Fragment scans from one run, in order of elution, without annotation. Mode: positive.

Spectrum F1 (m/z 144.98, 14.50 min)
121.96 100
131.96 74
103.95 67
133.96 38
123.96 31
105.95 29
132.96 8
50.87 6
120.52 5
106.00 5
73.25 5
144.97 5
69.37 5
79.45 4

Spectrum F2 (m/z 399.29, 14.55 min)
399.29 100
115.96 16
247.92 10
117.95 10
316.96 9
301.15 8
186.95 7
159.96 7
103.95 6
326.47 6
334.94 6
131.96 6
160.98 6
299.94 6

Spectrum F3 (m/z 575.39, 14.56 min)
575.39 100
572.33 17
572.83 17
573.41 11
133.08 10
575.69 9
573.34 9
575.47 8
301.13 8
149.06 7
221.13 7
527.95 7
556.32 6
321.23 6

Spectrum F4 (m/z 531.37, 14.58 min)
531.38 100
529.40 43
528.82 41
529.32 15
528.31 14
219.08 12
529.82 11
212.07 8
177.12 7
189.00 7
231.02 7
242.10 7
240.09 7
146.97 7

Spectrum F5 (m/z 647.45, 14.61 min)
647.45 100
644.47 18
177.12 13
133.09 10
645.48 10
166.09 10
645.40 8
178.77 8
345.21 8
560.38 7
577.35 7
359.20 7
590.32 6
273.17 6

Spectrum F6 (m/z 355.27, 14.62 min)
355.27 100
115.96 17
185.01 16
193.91 14
296.28 13
219.01 11
148.08 10
184.81 10
111.05 10
170.99 9
97.10 9
123.88 9
137.07 9
269.90 9

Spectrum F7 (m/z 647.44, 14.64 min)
647.45 100
645.47 8
133.08 7
321.23 7
644.47 6
102.07 6
175.09 5
117.09 5
179.11 4
647.31 4
647.56 4
373.21 4
235.17 4
417.24 4

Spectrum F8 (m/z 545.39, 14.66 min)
545.38 100
310.30 12
545.45 10
133.08 10
542.82 9
543.41 8
113.13 7
257.78 7
503.58 6
179.13 6
50.89 6
160.05 6
309.20 6
211.02 5

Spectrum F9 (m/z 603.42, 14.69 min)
603.42 100
177.11 11
325.26 9
601.44 8
144.07 7
603.27 7
178.11 6
250.17 6
483.35 6
133.08 6
187.11 5
601.70 5
307.07 5
603.52 5

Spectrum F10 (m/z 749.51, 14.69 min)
749.51 100
747.15 7
177.11 6
746.48 6
133.08 4
175.09 4
747.47 4
205.13 4
401.24 4
387.22 4
210.11 4
745.57 4
749.82 3
431.24 3

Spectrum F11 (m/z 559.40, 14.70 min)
559.40 100
329.18 3
162.90 3
431.24 3
556.37 2
102.57 2
142.06 2
527.30 2
148.03 2
445.27 2
559.59 2
150.09 2
262.63 2
195.12 2

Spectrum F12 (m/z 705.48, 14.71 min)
705.48 100
133.08 9
703.51 5
703.44 4
103.07 4
701.95 4
187.12 4
199.09 3
233.17 3
177.10 3
414.90 3
161.11 3
263.18 3
419.30 3

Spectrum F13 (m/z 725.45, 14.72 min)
725.45 100
722.45 39
722.95 38
133.08 34
177.10 28
723.47 26
103.07 24
243.22 24
685.40 21
141.16 20
373.21 20
301.27 19
155.09 19
173.11 19

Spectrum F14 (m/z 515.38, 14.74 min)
515.38 100
272.14 7
513.39 5
274.14 4
159.54 3
120.40 3
202.45 3
247.11 3
240.24 3
457.32 3
138.54 3
496.46 3
153.04 3
220.58 3

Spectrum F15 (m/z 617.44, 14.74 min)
617.45 100
540.00 4
455.98 4
615.37 3
177.11 3
269.93 3
477.98 3
475.99 3
393.96 2
617.55 2
558.00 2
615.44 2
133.08 2
615.86 2

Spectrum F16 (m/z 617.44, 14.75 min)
617.44 100
539.99 9
615.37 5
615.87 3
558.00 3
477.97 3
393.96 3
133.08 2
205.14 2
199.20 2
175.12 2
351.95 2
375.22 2
614.73 2

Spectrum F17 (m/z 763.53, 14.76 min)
763.53 100
133.08 5
761.49 5
760.49 5
141.16 4
221.15 4
117.09 4
760.83 4
177.11 4
147.10 4
763.66 3
199.09 3
175.13 3
345.21 3

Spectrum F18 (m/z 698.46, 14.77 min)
698.46 100
696.45 29
695.45 28
177.11 17
117.09 12
698.76 11
133.08 9
141.16 8
166.08 8
403.21 7
696.52 7
191.12 7
272.69 6
188.09 5

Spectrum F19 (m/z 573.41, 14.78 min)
573.41 100
571.84 5
571.34 5
570.69 2
175.13 2
573.53 2
133.08 1
177.11 1
573.16 1
571.44 1
232.13 1
571.04 1
468.30 1
187.11 1

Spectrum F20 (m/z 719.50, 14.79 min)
719.50 100
717.46 6
177.10 4
133.08 4
717.12 3
717.51 2
716.79 2
141.16 2
315.28 2
161.11 2
215.20 2
250.17 2
199.19 2
166.08 2

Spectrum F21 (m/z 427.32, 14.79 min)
427.32 100
425.27 21
324.31 10
149.04 8
131.96 5
200.99 5
189.00 4
287.17 4
385.18 4
133.04 4
154.98 4
233.89 4
151.14 4
172.99 4

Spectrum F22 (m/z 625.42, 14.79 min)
622.01 100
623.01 38
539.99 16
625.42 14
477.97 9
393.96 6
540.99 5

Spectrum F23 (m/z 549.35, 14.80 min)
549.35 100
547.36 6
133.08 6
549.46 6
212.86 5
296.29 5
546.39 5
392.66 5
93.71 5
215.09 4
207.09 4
546.35 4
162.04 4
466.26 4

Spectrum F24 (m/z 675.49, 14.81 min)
675.49 100
141.16 3
133.08 3
177.11 2
175.13 2
673.51 2
205.14 2
188.10 2
396.33 1
117.09 1
200.21 1
675.74 1
347.19 1
672.48 1

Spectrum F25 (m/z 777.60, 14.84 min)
777.60 100
133.09 6
775.58 3
775.88 3
117.10 3
773.55 3
177.12 3
244.14 3
253.17 2
236.18 2
199.10 2
178.12 2
775.21 2
221.17 2

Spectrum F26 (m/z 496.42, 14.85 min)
496.42 100
493.47 13
186.95 12
494.58 11
286.97 10
226.96 8
188.95 8
166.97 7
281.96 7
167.07 7
242.23 7
205.09 7
88.29 7
114.10 6

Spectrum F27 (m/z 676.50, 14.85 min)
676.50 100
674.47 26
133.09 11
674.13 10
674.79 9
673.14 5
673.47 5
359.22 4
117.10 4
221.15 4
672.82 4
141.17 4
250.19 3
161.13 3

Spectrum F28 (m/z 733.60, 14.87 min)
733.60 100
731.54 3
317.22 3
731.88 2
309.24 2
331.23 2
361.25 2
242.65 2
141.18 2
731.55 2
272.22 2
287.22 1
177.13 1
731.22 1

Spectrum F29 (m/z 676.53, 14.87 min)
676.53 100
674.50 26
674.15 8
674.83 7
117.10 7
177.13 6
133.10 6
175.14 5
188.12 4
673.50 4
301.23 4
673.83 4
115.08 4
166.10 4

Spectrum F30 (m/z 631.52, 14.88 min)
631.52 100
629.14 13
177.13 11
628.81 11
141.18 9
629.47 9
144.09 9
117.10 8
133.10 8
124.09 8
191.14 7
102.08 7
176.15 6
188.12 6

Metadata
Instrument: maXis
Run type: blank
Method: aqueous extract, maXis
Data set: Human dataset
Accession: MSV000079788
